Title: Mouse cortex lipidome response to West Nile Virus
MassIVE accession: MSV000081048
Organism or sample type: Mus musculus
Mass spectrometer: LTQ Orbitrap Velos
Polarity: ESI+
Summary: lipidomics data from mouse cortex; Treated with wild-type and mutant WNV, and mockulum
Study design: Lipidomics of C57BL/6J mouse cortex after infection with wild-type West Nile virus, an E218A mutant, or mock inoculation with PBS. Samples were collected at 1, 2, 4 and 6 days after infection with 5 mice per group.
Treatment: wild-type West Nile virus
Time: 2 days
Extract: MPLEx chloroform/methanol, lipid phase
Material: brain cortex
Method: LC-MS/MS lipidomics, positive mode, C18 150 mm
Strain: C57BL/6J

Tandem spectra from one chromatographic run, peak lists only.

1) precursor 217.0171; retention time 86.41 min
59.0887(3.9)
85.0716(3.5)
89.1125(3.1)
119.1064(4.7)
125.0227(3.0)
135.0209(22.6)
147.0631(4.5)
155.1121(27.3)
157.1062(56.4)
158.0361(4.0)
163.1880(6.2)
171.1050(6.6)
173.1492(26.5)
174.0905(5.2)
189.1233(6.7)
199.1964(100.0)
200.0796(16.6)

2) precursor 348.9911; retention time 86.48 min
134.1052(30.5)
149.0224(59.6)
167.1483(27.3)
184.9839(78.8)
186.2245(28.9)
192.2086(32.3)
237.0622(31.8)
288.9818(100.0)
294.2010(38.2)
331.2463(33.9)
348.9860(50.2)

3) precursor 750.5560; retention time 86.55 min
361.3217(18.8)
364.3036(44.1)
365.2360(22.3)
366.2523(21.6)
386.3231(23.7)
387.3510(14.3)
390.2600(97.2)
412.3448(14.6)
609.5861(100.0)
652.6971(43.2)
665.0717(25.8)
690.5063(25.6)
692.2760(19.7)
705.6222(12.5)
707.6536(82.1)
731.3225(14.9)
732.4889(56.1)
733.5940(23.7)

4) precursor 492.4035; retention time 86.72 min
141.1424(2.5)
216.1991(2.5)
291.1703(5.7)
325.1508(5.2)
352.9223(2.9)
386.1712(3.2)
404.4048(3.2)
407.0756(10.5)
410.0283(4.3)
432.3553(15.7)
433.2202(6.3)
446.7180(8.2)
447.3445(100.0)
448.6839(4.7)
450.3269(3.4)
474.3231(39.1)
475.4211(12.5)
483.7496(6.2)

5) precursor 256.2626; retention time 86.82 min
102.0378(6.4)
109.0049(3.0)
137.0815(6.3)
138.0681(3.1)
143.1140(2.8)
153.1439(3.5)
156.2001(3.7)
163.2082(2.9)
166.1761(4.1)
167.1355(3.4)
184.2349(2.6)
196.1156(21.1)
197.2013(6.5)
198.2335(3.4)
210.1858(9.3)
214.1105(6.9)
238.1526(100.0)
239.1648(30.7)

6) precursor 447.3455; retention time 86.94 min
99.0644(11.6)
141.0910(66.0)
149.1431(3.2)
167.1460(2.7)
289.0743(100.0)
289.9896(2.5)
299.2849(2.2)
307.1854(25.2)
313.2852(2.2)
343.1161(2.2)
387.3235(6.3)
388.4184(2.5)
389.1864(2.4)
391.3163(3.3)
403.4117(2.2)
415.2456(2.1)
429.3625(11.3)
430.4413(4.2)

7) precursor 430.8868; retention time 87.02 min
208.9036(12.0)
210.8651(5.9)
311.2346(5.9)
312.3722(1.4)
318.9093(51.9)
319.9702(1.3)
320.8625(100.0)
342.1111(1.2)
343.0636(2.7)
348.9212(1.9)
370.2211(1.2)
372.4338(1.0)
385.3426(1.1)
412.4818(2.5)
413.3131(2.9)

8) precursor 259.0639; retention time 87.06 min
123.1003(13.5)
129.0078(19.8)
147.1304(42.7)
157.1570(12.5)
169.1616(13.0)
187.1366(36.8)
191.0620(13.9)
197.1571(19.1)
199.1126(47.6)
212.0714(23.6)
213.1645(83.2)
215.1529(58.6)
217.0623(100.0)
223.0784(42.2)
231.2300(44.5)
240.1777(18.3)
241.1938(71.0)
242.0832(77.0)

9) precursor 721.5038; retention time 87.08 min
184.0560(34.9)
517.3383(27.6)
533.1911(23.1)
547.9457(30.3)
580.6189(40.4)
623.5369(68.2)
633.5698(41.9)
636.1990(58.8)
639.2648(24.1)
647.5366(29.4)
660.6611(49.0)
661.5311(100.0)
665.5056(49.5)
677.0959(31.2)
685.6777(22.7)
694.1333(19.5)
702.7579(48.9)
703.5410(86.5)

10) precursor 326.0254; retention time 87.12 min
109.1428(4.2)
192.8961(6.1)
194.1485(4.5)
226.1274(5.1)
233.0119(4.7)
244.0381(7.9)
251.1576(5.7)
264.9286(3.8)
265.9699(100.0)
266.9898(52.9)
267.8041(5.0)
269.1376(8.9)
279.0969(4.4)
283.2307(7.2)
284.1190(6.2)
307.3107(21.6)
308.2347(24.8)
309.2032(18.1)

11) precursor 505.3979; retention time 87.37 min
255.1909(6.5)
343.1487(7.2)
360.1442(5.8)
403.2397(8.5)
417.2595(17.1)
423.2142(12.1)
431.2508(10.5)
445.2940(29.0)
447.3484(20.5)
459.4157(6.6)
460.3268(6.8)
462.2897(6.2)
463.4166(6.6)
469.4367(13.9)
487.3755(100.0)
488.4611(38.3)
496.2864(6.7)
496.9166(14.8)

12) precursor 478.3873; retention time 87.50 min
212.9543(19.2)
363.3091(16.2)
390.2755(25.6)
391.3153(35.7)
393.0453(17.4)
397.4591(17.9)
404.2419(15.5)
407.3132(28.0)
418.2490(76.7)
419.2234(27.7)
420.4572(46.3)
433.3633(66.3)
436.2559(22.0)
437.3482(31.9)
443.3148(17.6)
447.4032(19.3)
460.3916(95.2)
461.3372(100.0)

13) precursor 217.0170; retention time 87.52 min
109.0902(4.9)
111.1399(18.2)
114.0853(10.2)
114.9936(13.0)
135.0196(4.2)
145.0944(12.4)
154.9990(37.2)
157.0532(87.9)
158.1462(12.5)
171.0970(8.4)
173.1364(100.0)
173.8941(12.6)
175.0441(39.1)
198.0863(9.7)
199.1163(82.3)

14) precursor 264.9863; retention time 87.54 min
109.1192(5.1)
120.9911(3.3)
123.1091(4.1)
135.1096(5.9)
139.0878(4.9)
149.1454(4.2)
151.1228(2.4)
163.0642(11.2)
165.1270(2.3)
191.0986(6.2)
204.1701(2.2)
205.0710(2.3)
207.2538(4.5)
209.0544(4.5)
222.1289(3.2)
237.2546(3.2)
246.2955(7.3)
247.2207(100.0)

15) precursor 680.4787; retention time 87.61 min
325.2507(12.7)
355.1832(11.4)
359.2419(6.5)
434.4116(14.7)
466.0298(8.7)
496.1337(9.5)
553.4725(7.0)
568.5377(8.4)
595.3254(21.8)
598.1263(14.3)
606.2925(10.5)
619.2354(11.9)
620.3522(49.8)
624.4374(38.2)
644.3466(11.0)
645.3997(8.1)
662.3466(100.0)
663.4781(64.7)

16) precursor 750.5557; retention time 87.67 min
361.2443(24.5)
364.3020(42.4)
365.2559(41.1)
366.2844(27.2)
387.2523(15.2)
390.2531(50.8)
609.4698(100.0)
627.4812(9.4)
652.5656(29.3)
665.3542(12.4)
689.6646(14.1)
690.4519(25.4)
707.5452(49.7)
718.0662(10.1)
731.7072(13.0)
732.6318(69.7)
733.5386(17.6)
741.4081(13.7)

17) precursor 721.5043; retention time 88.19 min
407.2316(24.2)
533.4703(20.2)
593.4871(22.6)
595.5024(30.9)
615.1410(28.7)
623.6066(56.8)
633.6398(25.9)
636.1091(29.3)
639.0276(48.6)
647.4825(45.0)
660.9955(63.9)
661.5972(62.8)
663.3373(22.8)
665.2271(22.0)
689.4683(32.1)
691.3586(31.3)
703.5231(100.0)
704.5535(54.7)

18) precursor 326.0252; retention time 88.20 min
222.9930(1.6)
223.9776(4.8)
224.9780(32.3)
233.0361(1.3)
248.9724(1.4)
266.0048(43.0)
266.9887(100.0)
284.0147(1.4)
284.9992(1.7)

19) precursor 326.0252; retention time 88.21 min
142.8965(2.1)
182.9973(2.8)
193.2144(5.1)
195.8217(2.7)
214.0896(2.5)
241.2107(7.2)
265.0950(6.7)
265.9807(100.0)
267.1347(41.2)
268.2324(10.7)
269.1384(2.5)
270.2821(2.4)
281.2339(2.3)
284.2964(6.1)
289.3158(2.6)
293.2333(3.6)
308.2286(28.4)
309.2430(11.8)

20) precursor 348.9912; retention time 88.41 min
101.9144(34.7)
104.9918(55.0)
105.0703(31.4)
106.9399(33.4)
109.1004(38.3)
112.0751(49.3)
123.0798(39.9)
149.0224(55.6)
151.1480(40.9)
184.9854(100.0)
213.8626(28.3)
288.9804(93.0)
312.7478(33.9)
331.3202(32.6)

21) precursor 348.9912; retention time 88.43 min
89.1152(14.9)
151.1098(9.1)
180.0020(8.1)
195.0546(14.6)
205.1420(11.0)
233.2159(8.3)
246.2407(9.2)
263.9038(13.8)
266.9808(26.0)
273.1147(16.4)
289.2876(18.7)
290.1386(15.7)
291.1332(7.6)
292.9823(11.7)
305.2041(22.4)
313.2968(10.6)
330.1703(8.9)
331.2939(100.0)

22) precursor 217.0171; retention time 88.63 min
95.0929(9.0)
117.0647(5.6)
119.1426(29.1)
123.1639(9.3)
129.0720(5.9)
133.0187(15.3)
143.0423(11.7)
155.0681(74.9)
157.1044(88.5)
161.0824(27.5)
173.0730(74.6)
173.8882(7.1)
175.0529(13.5)
182.1866(10.2)
185.0073(16.5)
189.0981(9.7)
199.0984(100.0)
200.1133(20.1)

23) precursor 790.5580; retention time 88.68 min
184.0789(3.9)
501.5113(2.3)
605.5203(13.2)
606.5941(2.5)
627.5287(2.1)
649.5568(100.0)
660.5291(3.1)
667.5610(6.9)
692.7611(2.6)
702.3489(3.0)
708.9447(2.8)
730.1854(3.2)
730.8308(2.5)
731.7648(5.7)
747.6248(97.3)
748.3385(8.6)
772.6761(11.9)
773.6399(4.9)

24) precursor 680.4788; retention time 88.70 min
510.5034(9.8)
552.3555(8.3)
595.0989(39.5)
598.0704(8.8)
603.5538(11.8)
606.5931(10.1)
608.3693(19.5)
620.5842(7.7)
621.4639(11.2)
622.4324(22.1)
623.3538(10.5)
624.4669(73.2)
635.4957(12.1)
638.3853(15.7)
650.5024(9.6)
662.4171(100.0)
663.3693(52.8)
664.0067(18.4)

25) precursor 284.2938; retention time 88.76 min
111.0469(0.5)
122.1580(0.6)
129.1421(1.0)
199.1736(1.8)
200.1663(1.3)
212.1742(1.2)
214.1878(0.5)
224.1541(1.0)
226.2780(0.5)
228.2114(1.1)
242.1483(0.5)
248.2707(6.4)
249.3143(4.1)
252.1214(0.6)
266.3207(15.2)
267.3335(9.4)
284.2910(100.0)

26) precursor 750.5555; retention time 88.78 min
361.2098(20.1)
364.3202(65.9)
365.2878(34.9)
386.3030(26.4)
387.2503(20.0)
390.2577(100.0)
519.3576(20.7)
609.5660(96.4)
627.6542(27.7)
648.7394(16.4)
651.6654(20.1)
652.5642(27.0)
668.0593(30.9)
690.5366(18.6)
705.8755(19.0)
707.5785(91.2)
732.7225(59.0)
733.6168(16.8)

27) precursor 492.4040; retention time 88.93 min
270.2308(9.3)
357.1037(4.8)
404.3584(4.5)
406.6587(4.5)
407.2988(10.1)
410.0980(11.3)
411.1068(4.4)
432.2166(29.1)
433.3042(4.9)
434.2997(8.5)
446.7117(16.3)
447.3465(100.0)
448.2867(9.8)
450.4153(4.4)
457.3039(4.5)
460.4133(4.6)
474.4246(28.1)
475.4378(10.3)

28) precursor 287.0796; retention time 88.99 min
105.0421(9.0)
161.1218(6.1)
176.1619(2.0)
176.9922(100.0)
177.9973(2.3)
204.9939(2.0)
211.0579(2.0)
222.9843(4.3)
224.9906(6.0)
227.1502(2.7)
228.9880(7.1)
231.0974(3.4)
241.2883(13.6)
245.0146(4.5)
251.2256(3.2)
259.0818(3.3)
269.0699(25.6)
270.1443(5.8)

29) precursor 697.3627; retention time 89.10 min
311.3446(19.5)
312.2803(4.8)
323.3051(9.8)
339.6864(4.5)
357.2744(2.7)
449.1371(2.8)
493.2908(4.8)
564.4290(2.9)
573.4235(4.0)
577.5529(13.7)
583.4581(2.6)
599.5443(100.0)
637.4698(3.0)
653.3289(3.8)
666.6411(4.8)
678.6700(6.3)
679.6310(9.9)
680.4191(18.4)

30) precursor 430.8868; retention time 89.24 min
105.0125(1.4)
208.9541(10.7)
210.9396(7.2)
311.3493(6.2)
312.3208(1.7)
318.9110(51.6)
320.8947(100.0)
342.9881(2.4)
345.3369(1.0)
349.1777(1.1)
413.2657(2.2)

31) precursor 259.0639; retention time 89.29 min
90.1248(9.7)
149.1625(8.1)
156.0971(5.5)
156.9673(11.5)
161.1739(7.4)
173.0500(23.5)
185.1692(22.7)
189.1292(5.6)
199.1653(27.9)
203.1858(15.8)
213.1372(18.8)
214.2530(5.8)
215.1272(16.3)
217.0429(53.7)
231.1488(5.9)
240.1779(20.0)
241.1564(100.0)
242.1463(12.3)

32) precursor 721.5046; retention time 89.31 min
184.0642(30.4)
465.3703(21.4)
529.4713(15.5)
533.4124(17.6)
571.2106(16.4)
589.1254(34.7)
623.6552(100.0)
636.3906(26.9)
639.3751(50.7)
658.2400(17.3)
660.9033(49.3)
661.8112(26.5)
675.8972(16.9)
685.4672(23.8)
689.5032(16.4)
702.7471(24.0)
703.6691(88.4)
704.5988(60.0)

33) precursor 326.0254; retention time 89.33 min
100.0248(4.4)
168.2081(4.2)
210.0754(4.2)
241.1192(4.5)
252.1376(4.7)
253.3122(3.8)
264.9938(4.7)
265.9637(100.0)
267.0590(43.4)
267.9929(11.8)
281.0977(4.8)
282.3078(4.7)
289.9980(6.9)
291.1830(5.8)
298.3294(5.4)
307.1899(24.7)
308.1657(46.1)
309.1264(14.3)

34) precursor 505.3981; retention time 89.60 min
211.1166(8.1)
265.1420(9.7)
313.2321(11.5)
325.1708(10.3)
375.1966(11.5)
417.3161(31.0)
420.1497(8.3)
429.2425(8.2)
445.4162(47.5)
447.3561(16.9)
459.2189(11.4)
461.3637(12.0)
463.3167(13.0)
469.1208(11.5)
471.2302(8.8)
487.4011(100.0)
488.3779(18.8)
496.9375(30.3)

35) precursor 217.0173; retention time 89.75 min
111.0898(12.9)
114.9756(3.9)
155.1399(93.4)
157.1266(100.0)
157.9750(29.6)
159.1084(8.8)
161.1705(15.3)
173.1719(71.7)
174.1871(9.2)
175.0170(21.2)
175.8972(4.2)
188.9861(14.5)
199.0741(65.9)

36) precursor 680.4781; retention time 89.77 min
325.2974(8.3)
532.5299(9.7)
545.3514(9.6)
566.4407(10.0)
574.1077(8.2)
576.4167(9.9)
583.6517(8.8)
595.2211(47.6)
606.3415(10.1)
617.2505(13.3)
620.4236(32.4)
622.2524(7.8)
623.3615(12.2)
624.4995(46.6)
636.3806(12.0)
644.4112(10.3)
662.4762(100.0)
663.3778(50.4)

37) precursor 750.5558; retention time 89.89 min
267.0933(19.4)
361.2732(19.1)
364.3087(76.4)
365.2574(32.5)
366.3821(23.6)
386.3593(27.5)
390.2905(96.3)
609.5708(100.0)
652.6359(36.4)
664.8906(25.6)
665.5522(20.6)
689.7383(28.2)
692.2987(16.6)
706.5145(15.8)
707.6052(68.2)
731.7205(19.3)
732.6758(87.7)
733.8112(15.0)

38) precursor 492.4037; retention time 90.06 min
264.3024(2.3)
274.1504(3.6)
325.1575(4.0)
391.1079(3.0)
392.1515(2.4)
404.3292(5.6)
407.0431(6.3)
410.1642(7.4)
418.3161(3.8)
432.2182(9.6)
433.4300(5.5)
434.2882(8.6)
435.1975(2.7)
447.3438(100.0)
450.9874(3.6)
474.3975(22.0)
475.3398(9.7)
492.4041(58.1)
